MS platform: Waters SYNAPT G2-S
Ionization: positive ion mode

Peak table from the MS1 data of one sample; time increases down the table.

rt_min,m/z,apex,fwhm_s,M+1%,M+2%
4.62,182.058,1.4e3,10,-,-
4.62,242.078,8.5e2,6,-,-
4.62,212.080,6.1e2,7,-,-
4.62,654.883,4.7e2,12,-,-
4.62,405.046,4.4e2,6,-,-
4.64,326.947,1.5e3,11,-,-
4.64,188.128,6.4e2,7,-,-
4.64,674.869,5.0e2,11,-,-
4.64,739.938,5.0e2,9,-,-
4.64,262.067,4.7e2,7,-,-
4.66,262.164,1.2e3,8,-,-
4.66,206.102,1.0e3,13,-,-
4.66,614.931,5.9e2,9,-,-
4.66,122.071,5.7e2,11,-,-
4.66,239.140,5.5e2,13,-,-
4.66,164.994,5.1e2,7,-,-
4.67,145.050,1.5e3,9,-,-
4.67,427.135,1.2e3,13,-,-
4.67,239.138,8.5e2,6,-,-
4.67,701.988,7.6e2,11,-,-
4.67,815.858,5.7e2,8,28,-
4.67,199.107,4.9e2,8,-,-
4.69,130.086,2.1e3,13,11,-
4.69,539.019,2.0e3,9,19,43
4.69,451.960,1.5e3,12,12,26
4.69,163.978,1.5e3,10,-,-
4.69,444.161,1.4e3,11,20,10
4.69,652.886,1.0e3,11,-,-
4.69,789.048,9.5e2,9,30,38
4.69,458.177,6.7e2,5,-,-
4.69,483.137,6.6e2,10,-,-
4.69,287.054,6.4e2,4,-,-
4.69,829.001,5.4e2,8,-,-
4.69,104.070,4.7e2,8,-,-
4.69,777.893,4.5e2,8,58,74
4.69,157.096,4.4e2,6,-,-
4.69,284.330,4.3e2,14,-,-
4.71,827.004,1.3e3,8,-,-
4.71,489.915,1.2e3,11,14,26
4.71,376.050,8.3e2,7,-,-
4.71,777.902,6.9e2,12,-,-
4.71,477.101,6.9e2,5,-,-
4.71,227.043,6.6e2,14,-,-
4.71,739.949,6.5e2,8,-,-
4.71,148.097,5.4e2,7,-,-
4.71,288.984,5.0e2,8,-,-
4.71,253.129,4.8e2,6,-,-
4.71,213.122,4.3e2,7,-,-
4.72,144.102,2.3e3,8,7,-
4.72,241.154,1.6e3,9,16,-
4.72,341.026,1.6e3,10,12,-
4.72,288.991,1.2e3,10,-,-
4.72,251.036,8.6e2,9,-,-
4.72,158.092,7.7e2,5,-,-
4.72,141.065,7.2e2,11,-,-
4.72,576.974,7.1e2,8,-,-
4.72,501.065,7.0e2,8,-,-
4.74,213.098,2.5e3,5,-,-
4.74,485.046,1.7e3,5,21,-
4.74,311.160,1.4e3,6,16,-
4.74,285.155,8.8e2,9,15,-
4.74,228.146,8.7e2,7,-,-
4.74,705.380,8.1e2,10,35,-
4.74,325.139,7.3e2,9,-,-
4.74,138.054,6.1e2,6,-,-
4.74,245.150,5.0e2,4,-,-
4.74,212.102,4.6e2,8,-,-
4.74,811.032,4.5e2,7,-,-
4.74,848.985,4.3e2,6,-,-
4.76,127.039,2.4e3,10,-,-
4.76,337.089,1.3e3,11,19,-
4.76,511.900,9.1e2,4,-,-
4.76,773.076,4.5e2,4,-,-
4.78,348.930,2.3e3,4,-,-
4.78,293.062,1.0e3,13,-,-
4.78,398.032,5.7e2,3,-,-
4.78,130.050,5.3e2,7,-,-
4.79,360.362,1.9e3,19,27,-
4.79,211.069,1.6e3,5,-,-
4.79,325.051,1.5e3,5,-,-
4.79,363.008,1.2e3,4,-,-
4.79,148.003,7.2e2,8,-,-
4.79,149.021,5.4e2,5,-,-
4.79,241.118,5.2e2,7,-,-
4.79,139.050,4.8e2,13,-,-
4.81,347.034,2.1e3,6,-,-
4.81,267.962,1.2e3,3,-,-
4.81,190.024,1.2e3,4,-,-
4.81,354.029,7.9e2,4,-,-
4.81,824.972,7.9e2,5,-,-
4.81,136.940,7.3e2,4,-,-
4.81,411.162,6.2e2,4,-,-
4.81,218.087,6.0e2,6,-,-
4.81,187.957,6.0e2,5,-,-
4.83,513.970,1.7e3,6,-,-
4.83,759.979,1.7e3,8,-,-
4.83,226.044,1.6e3,5,-,-
4.83,403.048,1.6e3,6,-,-
4.83,677.976,1.5e3,8,-,-
4.83,431.967,7.8e2,5,-,-
4.83,545.980,7.2e2,6,-,-
4.83,397.055,7.2e2,17,-,-
4.83,627.983,7.1e2,5,-,-
4.83,246.094,6.0e2,17,-,-
4.83,357.953,5.4e2,4,-,-
4.83,420.058,5.2e2,6,-,-
4.83,603.961,4.7e2,7,-,-
4.83,203.052,4.5e2,11,-,-
4.84,830.071,2.5e3,5,-,-
4.84,748.069,2.3e3,5,28,-
4.84,841.983,1.9e3,7,-,-
4.84,649.057,1.6e3,5,-,-
4.84,344.985,1.3e3,19,-,-
4.84,813.062,8.5e2,5,29,-
4.84,660.967,8.4e2,7,-,-
4.84,531.982,8.2e2,16,-,-
4.84,321.046,7.6e2,5,-,-
4.84,567.055,7.2e2,5,-,-
4.84,256.053,6.4e2,6,-,-
4.84,842.501,5.4e2,5,-,-
4.84,685.962,5.2e2,5,-,-
4.87,709.985,1.2e3,7,-,-
4.87,646.991,9.7e2,6,-,-
4.87,791.988,6.2e2,6,-,-
4.87,635.041,4.5e2,8,-,-
4.89,793.511,1.8e3,5,-,-
4.89,160.034,1.3e3,7,-,-
4.89,570.046,1.3e3,5,-,-
4.89,324.039,1.3e3,6,-,-
4.89,752.510,1.1e3,6,-,-
4.89,761.514,8.3e2,9,31,-
4.89,734.057,7.1e2,5,-,-
4.89,746.998,5.4e2,13,-,-
4.89,652.053,5.1e2,8,-,-
4.92,450.170,2.3e3,5,-,-
4.92,428.187,2.0e3,8,23,-
4.92,718.157,1.1e3,5,-,-
4.92,720.012,9.8e2,7,50,-
4.92,472.152,9.2e2,5,-,-
4.92,532.172,7.3e2,5,-,-
4.92,614.174,6.4e2,4,-,-
4.92,554.154,6.4e2,5,-,-
4.94,731.988,9.7e2,4,-,-
4.94,636.970,7.4e2,9,45,-
4.94,718.977,7.0e2,8,-,-
4.94,736.966,5.6e2,6,-,-
4.94,789.988,5.2e2,11,-,-
4.94,709.025,4.8e2,13,-,-
4.96,195.023,1.3e3,4,-,-
4.96,359.029,1.2e3,4,-,-
4.96,545.017,1.2e3,5,-,-
4.96,605.037,9.2e2,4,-,-
4.96,463.014,8.2e2,6,-,-
4.96,177.013,7.8e2,7,-,-
4.96,687.040,7.4e2,4,-,-
4.96,769.040,7.3e2,4,-,-
4.96,627.017,7.0e2,4,-,-
4.96,813.995,6.9e2,8,51,-
4.96,508.989,5.9e2,10,-,-
4.96,636.976,5.8e2,8,57,-
4.96,595.042,5.0e2,10,-,-
4.96,370.051,4.8e2,13,-,-
4.96,690.987,4.5e2,13,-,-
4.98,702.973,2.2e3,9,15,-
4.98,772.993,9.2e2,10,-,-
4.98,374.962,9.1e2,8,-,-
4.98,467.163,8.5e2,4,-,-
4.98,731.996,8.2e2,6,-,-
4.98,456.963,8.2e2,8,-,-
4.98,489.143,7.9e2,4,-,-
4.98,800.978,7.5e2,10,-,-
4.98,590.992,5.8e2,7,-,-
4.98,481.151,5.2e2,4,-,-
4.98,649.989,4.7e2,6,-,-
4.98,759.048,4.5e2,7,-,-
4.99,620.970,2.3e3,9,18,-
4.99,538.967,2.0e3,9,-,-
4.99,128.953,1.9e3,11,-,-
4.99,292.958,1.6e3,10,-,-
4.99,356.029,1.4e3,5,-,-
4.99,848.044,1.4e3,4,-,-
4.99,748.032,1.2e3,4,-,-
4.99,584.026,1.2e3,5,-,-
4.99,366.974,1.2e3,16,-,-
4.99,185.029,1.2e3,10,-,-
4.99,277.998,1.1e3,5,-,-
4.99,830.035,1.0e3,5,29,-
4.99,524.006,8.9e2,4,-,-
4.99,502.024,7.7e2,4,-,-
4.99,643.064,7.4e2,15,-,-
4.99,561.061,7.4e2,14,-,-
4.99,770.016,7.4e2,4,-,-
4.99,433.142,7.4e2,13,-,-
4.99,606.008,6.7e2,5,-,-
4.99,754.998,6.6e2,12,-,-
4.99,349.036,6.1e2,8,-,-
4.99,675.042,5.3e2,11,-,-
4.99,688.013,5.1e2,7,-,-
4.99,672.993,4.9e2,11,-,-
5.01,602.038,2.3e3,5,-,-
